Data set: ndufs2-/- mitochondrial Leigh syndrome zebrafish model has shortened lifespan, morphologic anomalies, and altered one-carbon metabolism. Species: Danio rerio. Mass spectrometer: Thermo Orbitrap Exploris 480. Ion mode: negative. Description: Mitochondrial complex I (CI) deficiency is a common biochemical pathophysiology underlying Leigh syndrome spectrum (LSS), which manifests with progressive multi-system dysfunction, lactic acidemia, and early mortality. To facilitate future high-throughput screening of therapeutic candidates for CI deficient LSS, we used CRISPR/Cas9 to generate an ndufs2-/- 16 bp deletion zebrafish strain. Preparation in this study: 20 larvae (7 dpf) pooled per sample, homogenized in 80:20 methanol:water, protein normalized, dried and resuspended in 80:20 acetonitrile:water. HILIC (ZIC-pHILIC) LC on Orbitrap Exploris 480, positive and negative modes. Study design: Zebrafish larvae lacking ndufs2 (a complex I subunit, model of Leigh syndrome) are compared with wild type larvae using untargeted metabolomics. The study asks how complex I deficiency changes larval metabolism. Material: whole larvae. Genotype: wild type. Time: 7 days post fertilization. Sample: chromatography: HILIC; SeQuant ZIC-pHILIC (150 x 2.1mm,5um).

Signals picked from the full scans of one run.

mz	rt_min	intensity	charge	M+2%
123.902	8.08	2.6e5	-	-
116.935	8.08	2.1e5	-	-
290.071	8.08	1.9e5	-	-
101.061	8.08	1.2e5	-	-
306.083	8.11	9.7e5	-	-
489.143	8.11	8.2e5	1	-
397.115	8.11	4.9e5	-	-
287.102	8.11	4.5e5	-	-
383.084	8.11	3.2e5	-	-
193.036	8.11	2.7e5	-	-
311.100	8.11	1.7e5	-	-
685.761	8.11	1.6e5	-	-
344.110	8.11	1.3e5	-	-
174.089	8.13	7.9e5	-	-
338.074	8.13	6.5e5	-	-
173.057	8.13	5.3e5	-	-
228.065	8.13	4.0e5	-	-
320.063	8.13	3.1e5	-	-
122.986	8.13	2.8e5	-	-
131.083	8.13	2.8e5	-	-
226.068	8.13	2.5e5	-	-
699.308	8.13	2.3e5	-	-
855.276	8.13	2.1e5	-	-
170.048	8.13	2.0e5	-	-
152.003	8.13	1.9e5	-	-
365.109	8.13	1.6e5	-	-
399.058	8.13	1.5e5	-	-
760.338	8.13	1.5e5	-	-
246.146	8.13	1.4e5	-	-
845.169	8.13	1.3e5	-	-
695.245	8.16	5.5e5	-	-
243.099	8.16	3.7e5	-	-
184.002	8.16	3.2e5	-	-
250.094	8.16	3.1e5	-	-
379.136	8.16	3.1e5	-	-
258.062	8.16	2.6e5	-	-
204.005	8.16	2.1e5	-	-
848.376	8.16	1.4e5	-	-
217.072	8.16	1.3e5	-	-
338.067	8.16	1.2e5	-	-
218.036	8.18	1.4e6	1	34
331.056	8.18	1.3e6	1	-
171.041	8.18	1.2e6	-	-
196.025	8.18	1.1e6	-	-
147.043	8.18	7.9e5	-	-
351.094	8.18	5.2e5	-	-
488.163	8.18	5.1e5	-	-
228.049	8.18	5.1e5	-	-
152.036	8.18	4.7e5	-	-
659.233	8.18	3.8e5	-	-
154.028	8.18	2.9e5	-	-
257.240	8.18	2.9e5	-	-
864.281	8.18	2.8e5	-	-
337.064	8.18	2.8e5	-	-
842.299	8.18	2.7e5	-	-
353.037	8.18	2.5e5	-	-
681.214	8.18	2.4e5	-	-
878.311	8.18	2.2e5	-	-
100.041	8.18	1.9e5	-	-
800.370	8.18	1.8e5	-	-
498.148	8.18	1.7e5	-	-
231.051	8.18	1.6e5	-	-
228.037	8.18	1.3e5	-	-
880.254	8.18	1.3e5	-	-
97.030	8.18	1.1e5	-	-
188.057	8.20	8.4e5	-	-
337.078	8.20	5.9e5	-	-
367.068	8.20	2.3e5	-	-
199.025	8.20	1.7e5	-	-
193.072	8.20	1.3e5	-	-
197.076	8.20	1.3e5	-	-
399.681	8.20	1.2e5	-	-
249.026	8.20	1.2e5	-	-
303.168	8.20	1.1e5	-	-
182.059	8.23	7.7e5	-	-
343.092	8.23	5.2e5	-	-
125.025	8.23	4.0e5	-	-
425.147	8.23	4.0e5	-	-
244.060	8.23	3.5e5	-	-
298.061	8.23	3.4e5	-	-
759.836	8.23	2.5e5	-	-
222.045	8.23	2.5e5	-	-
221.067	8.23	2.5e5	-	-
232.083	8.23	2.2e5	-	-
215.057	8.23	2.0e5	-	-
193.015	8.23	1.9e5	-	-
231.015	8.23	1.9e5	-	-
283.105	8.23	1.7e5	-	-
168.041	8.23	1.6e5	-	-
534.161	8.23	1.5e5	-	-
249.977	8.23	1.1e5	-	-
301.066	8.25	1.2e6	-	-
169.047	8.25	7.0e5	-	-
187.062	8.25	3.2e5	-	-
162.041	8.25	2.9e5	-	-
634.154	8.25	2.7e5	-	-
317.040	8.25	2.6e5	-	-
786.354	8.25	2.4e5	-	-
474.147	8.25	2.1e5	-	-
334.126	8.27	2.0e6	1	-
269.249	8.27	8.1e5	-	-
133.028	8.27	3.6e5	-	-
98.025	8.27	3.2e5	-	-
309.171	8.27	1.4e5	-	-
290.035	8.27	1.3e5	-	-
450.139	8.27	1.2e5	-	-
287.050	8.30	1.8e6	-	-
115.004	8.30	1.1e6	-	-
315.097	8.30	7.9e5	-	-
154.013	8.30	5.5e5	-	-
114.020	8.30	4.3e5	-	-
303.024	8.30	4.1e5	-	-
249.062	8.30	3.2e5	-	-
392.673	8.30	3.1e5	-	-
214.034	8.30	2.8e5	-	-
324.058	8.30	2.5e5	-	-
946.406	8.30	2.0e5	2	-
853.234	8.30	1.7e5	-	-
657.800	8.30	1.7e5	-	-
696.200	8.30	1.6e5	-	-
724.247	8.30	1.5e5	-	-
620.139	8.32	1.6e6	1	-
308.085	8.32	8.8e5	-	-
330.067	8.32	8.8e5	-	-
670.167	8.32	6.9e5	1	-
96.009	8.32	2.6e5	-	-
345.040	8.32	2.4e5	-	-
346.041	8.32	2.2e5	-	-
250.040	8.32	2.1e5	-	-
642.121	8.32	2.1e5	-	-
803.205	8.32	2.0e5	-	-
491.152	8.32	2.0e5	-	-
218.067	8.32	1.9e5	-	-
473.085	8.32	1.6e5	-	-
530.107	8.32	1.5e5	-	-
304.116	8.32	1.4e5	-	-
717.232	8.32	1.3e5	-	-
547.122	8.35	1.8e6	1	-
663.156	8.35	1.1e6	1	-
373.084	8.35	4.6e5	-	-
358.114	8.35	3.9e5	-	-
846.222	8.35	3.3e5	-	-
429.059	8.35	3.2e5	-	-
416.027	8.35	2.9e5	-	-
525.075	8.35	2.2e5	-	-
685.138	8.35	2.0e5	-	-
294.994	8.35	1.9e5	-	-
739.217	8.35	1.7e5	-	-
351.102	8.37	1.2e6	-	-
268.087	8.37	1.0e6	1	-
259.058	8.37	6.3e5	-	-
523.078	8.37	4.0e5	-	-
115.015	8.37	3.7e5	-	-
257.051	8.37	3.0e5	-	-
158.021	8.37	2.1e5	-	-
323.029	8.37	1.8e5	-	-
105.020	8.37	1.6e5	-	-
536.139	8.37	1.5e5	-	-
170.057	8.37	1.5e5	-	-
255.238	8.37	1.3e5	-	-
569.579	8.39	8.0e5	3	-
282.066	8.39	7.2e5	-	-
274.105	8.39	6.0e5	-	-
324.076	8.39	5.7e5	-	-
233.031	8.39	5.2e5	-	-
188.963	8.39	4.5e5	-	-
449.093	8.39	3.7e5	-	-
275.089	8.39	3.1e5	-	-
286.051	8.39	3.0e5	-	-
599.094	8.39	2.9e5	-	-
217.036	8.39	2.8e5	-	-
304.079	8.39	2.5e5	-	-
207.034	8.39	2.4e5	-	-
166.055	8.39	2.2e5	-	-
569.104	8.39	1.8e5	-	-
287.040	8.39	1.8e5	-	-
94.987	8.39	1.4e5	-	-
512.097	8.39	1.4e5	-	-
95.042	8.39	1.2e5	-	-
154.948	8.39	1.1e5	-	-
329.031	8.42	2.1e6	1	-
121.030	8.42	1.7e6	-	-
173.046	8.42	1.6e6	-	-
229.083	8.42	1.5e6	1	-
238.040	8.42	9.4e5	-	-
263.010	8.42	4.1e5	-	-
294.052	8.42	4.1e5	-	-
205.036	8.42	3.9e5	-	-
959.980	8.42	3.9e5	-	-
344.006	8.42	3.0e5	-	-
244.142	8.42	2.4e5	-	-
187.073	8.42	1.7e5	-	-
355.042	8.42	1.6e5	-	-
215.068	8.42	1.4e5	-	-
266.940	8.42	1.3e5	-	-
261.062	8.42	1.3e5	-	-
194.906	8.42	1.3e5	-	-
185.057	8.42	1.2e5	-	-
262.040	8.42	1.2e5	-	-
145.051	8.44	7.3e5	-	-
164.012	8.44	5.3e5	-	-
313.053	8.44	4.5e5	-	-
99.007	8.44	4.0e5	-	-
218.031	8.44	3.3e5	-	-
175.061	8.44	3.0e5	-	-
991.096	8.44	1.6e5	-	-
663.087	8.44	1.3e5	-	-
297.280	8.44	1.2e5	-	-
283.259	8.44	1.1e5	-	-
261.073	8.47	2.0e6	1	-
247.094	8.47	7.3e5	-	-
217.083	8.47	6.8e5	-	-
260.137	8.47	2.4e5	-	-
184.011	8.47	2.1e5	-	-
223.029	8.47	2.1e5	-	-
960.315	8.47	2.0e5	-	-
99.045	8.47	1.9e5	-	-
973.458	8.47	1.6e5	-	-
243.063	8.47	1.6e5	-	-
192.989	8.47	1.5e5	-	-
260.024	8.47	1.5e5	-	-
865.864	8.47	1.4e5	2	-
960.399	8.47	1.4e5	-	-
144.067	8.47	1.2e5	-	-
208.935	8.47	1.2e5	-	-
216.136	8.49	4.9e5	-	-
285.271	8.49	3.0e5	-	-
1151.978	8.49	1.8e5	-	-
255.237	8.49	1.8e5	-	-
273.157	8.49	1.7e5	-	-
273.073	8.49	1.6e5	-	-
200.057	8.49	1.5e5	-	-
135.020	8.49	1.5e5	-	-
242.221	8.49	1.4e5	-	-
383.120	8.49	1.1e5	-	-
159.030	8.51	1.1e6	-	-
258.039	8.51	1.1e6	-	-
189.041	8.51	4.3e5	-	-
1152.179	8.51	3.6e5	-	-
960.231	8.51	3.5e5	-	-
183.016	8.51	3.4e5	-	-
281.045	8.51	3.2e5	-	-
204.052	8.51	3.1e5	-	-
260.089	8.51	2.3e5	-	-
1046.979	8.51	1.3e5	-	-
252.005	8.51	1.3e5	-	-
87.009	8.54	1.7e6	-	-
275.125	8.54	1.2e6	1	-
211.040	8.54	5.8e5	-	-
960.064	8.54	5.1e5	-	-
382.101	8.54	4.4e5	-	-
343.995	8.54	4.1e5	-	-
1152.078	8.54	3.6e5	-	-
233.078	8.54	2.3e5	-	-
253.050	8.54	1.9e5	-	-
263.042	8.54	1.5e5	-	-
215.033	8.54	1.3e5	-	-
303.013	8.56	2.0e6	-	-
323.079	8.56	1.3e6	-	-
766.109	8.56	1.0e6	1	-
318.987	8.56	7.0e5	-	-
444.033	8.56	5.0e5	-	-
1047.434	8.56	3.9e5	-	-
466.015	8.56	3.0e5	-	-
340.998	8.56	2.8e5	-	-
644.182	8.56	2.7e5	-	-
464.098	8.56	2.7e5	-	-
232.131	8.56	2.5e5	-	-
1047.707	8.56	2.5e5	-	-
628.120	8.56	2.0e5	-	-
257.115	8.56	1.7e5	-	-
237.055	8.56	1.6e5	-	-
631.783	8.56	1.6e5	-	-
176.045	8.59	2.1e6	-	-
382.551	8.59	1.6e6	-	-
222.015	8.59	1.2e6	-	-
132.039	8.59	9.3e5	-	-
315.042	8.59	5.9e5	-	-
217.990	8.59	5.5e5	-	-
1152.479	8.59	4.0e5	-	-
237.989	8.59	3.6e5	-	-
383.052	8.59	2.8e5	-	-
257.240	8.59	2.3e5	-	-
199.134	8.59	2.2e5	-	-
87.045	8.61	7.3e5	-	-
959.813	8.61	5.9e5	-	-
337.043	8.61	5.0e5	-	-
312.026	8.61	4.5e5	-	-
1047.526	8.61	3.7e5	-	-
241.960	8.61	3.7e5	-	-
398.131	8.61	2.3e5	-	-
885.093	8.61	2.2e5	3	-
1152.278	8.63	1.1e6	-	-
373.030	8.63	7.2e5	-	-
222.062	8.63	6.7e5	-	-
558.065	8.63	4.6e5	-	-
191.056	8.63	4.3e5	-	-
492.068	8.63	4.0e5	-	-
196.023	8.63	3.9e5	-	-
600.040	8.63	3.1e5	-	-
250.059	8.63	3.0e5	-	-
349.089	8.63	2.7e5	-	-
146.025	8.63	2.5e5	-	-
141.009	8.63	1.6e5	-	-
241.181	8.63	1.6e5	-	-
175.038	8.66	1.7e6	-	-
385.077	8.66	1.7e6	-	-
115.004	8.66	1.4e6	-	-
209.031	8.66	9.4e5	-	-
959.897	8.66	7.7e5	-	-
382.043	8.66	7.3e5	-	-
346.055	8.66	6.2e5	-	-
366.068	8.66	3.9e5	-	-
250.973	8.66	3.8e5	-	-
584.066	8.66	3.7e5	-	-
391.033	8.66	3.5e5	-	-
703.104	8.66	3.4e5	-	-
411.069	8.66	3.3e5	-	-
402.056	8.66	3.3e5	-	-
115.023	8.66	2.8e5	-	-
171.139	8.66	2.5e5	-	-
157.124	8.66	2.4e5	-	-
159.103	8.66	1.4e5	-	-
256.044	8.66	1.4e5	-	-
562.084	8.68	1.9e6	1	-
604.131	8.68	1.1e6	-	-
112.041	8.68	8.2e5	-	-
1089.675	8.68	4.8e5	-	-
1195.193	8.68	4.4e5	-	-
1065.165	8.68	3.7e5	-	-
207.051	8.68	3.3e5	-	-
1152.580	8.68	2.8e5	-	-
795.103	8.68	2.7e5	-	-
409.044	8.68	2.4e5	-	-
273.073	8.68	2.2e5	-	-
83.014	8.68	2.1e5	-	-
596.113	8.68	1.7e5	-	-
1006.139	8.68	1.5e5	-	-
503.163	8.68	1.5e5	-	-
773.121	8.70	2.1e6	1	-
948.655	8.70	1.7e6	-	-
984.156	8.70	1.7e6	-	-
654.083	8.70	1.5e6	-	-
1019.165	8.70	1.3e6	-	-
200.948	8.70	1.2e6	-	-
117.020	8.70	1.1e6	-	-
1124.683	8.70	1.1e6	-	-
865.119	8.70	9.5e5	1	-
174.038	8.70	9.4e5	-	-
459.021	8.70	6.6e5	-	-
670.057	8.70	6.3e5	-	-
815.168	8.70	6.2e5	-	-
949.156	8.70	6.1e5	-	-
271.985	8.70	5.9e5	-	-
1125.184	8.70	5.9e5	-	-
1019.666	8.70	5.8e5	-	-
393.095	8.70	5.3e5	-	-
1076.155	8.70	4.8e5	-	-
323.029	8.70	4.7e5	-	-
261.110	8.70	4.7e5	-	-
102.971	8.70	4.6e5	-	-
93.683	8.70	4.5e5	-	-
298.024	8.70	4.1e5	-	-
327.951	8.70	4.0e5	-	-
226.777	8.70	3.8e5	-	-
825.127	8.70	3.7e5	-	-
712.068	8.70	3.6e5	-	-
80.963	8.70	3.1e5	-	-
246.005	8.70	2.8e5	-	-
154.015	8.70	1.9e5	-	-
523.013	8.70	1.7e5	-	-
1040.189	8.70	1.4e5	-	-
129.039	8.70	1.3e5	-	-
363.034	8.70	1.2e5	-	-
211.026	8.73	1.9e6	-	-
422.062	8.73	1.4e6	-	-
1159.692	8.73	1.0e6	-	-
913.647	8.73	9.1e5	-	-
403.054	8.73	8.3e5	-	-
1054.674	8.73	7.5e5	2	-
614.091	8.73	6.9e5	-	-
1047.161	8.73	6.3e5	-	-
1047.070	8.73	5.1e5	-	-
1160.192	8.73	4.9e5	-	-
633.098	8.73	4.9e5	-	-
881.094	8.73	4.0e5	-	-
226.778	8.73	3.9e5	-	-
168.991	8.73	3.8e5	-	-
129.056	8.73	3.4e5	-	-
210.034	8.73	3.2e5	-	-
1092.130	8.73	2.8e5	-	-
210.035	8.73	2.7e5	-	-
142.051	8.73	2.1e5	-	-
443.047	8.75	1.5e6	-	-
247.985	8.75	1.3e6	-	-
311.977	8.75	8.4e5	-	-
261.029	8.75	7.0e5	-	-
193.022	8.75	6.5e5	-	-
1028.147	8.75	5.5e5	1	87
251.024	8.75	5.2e5	-	-
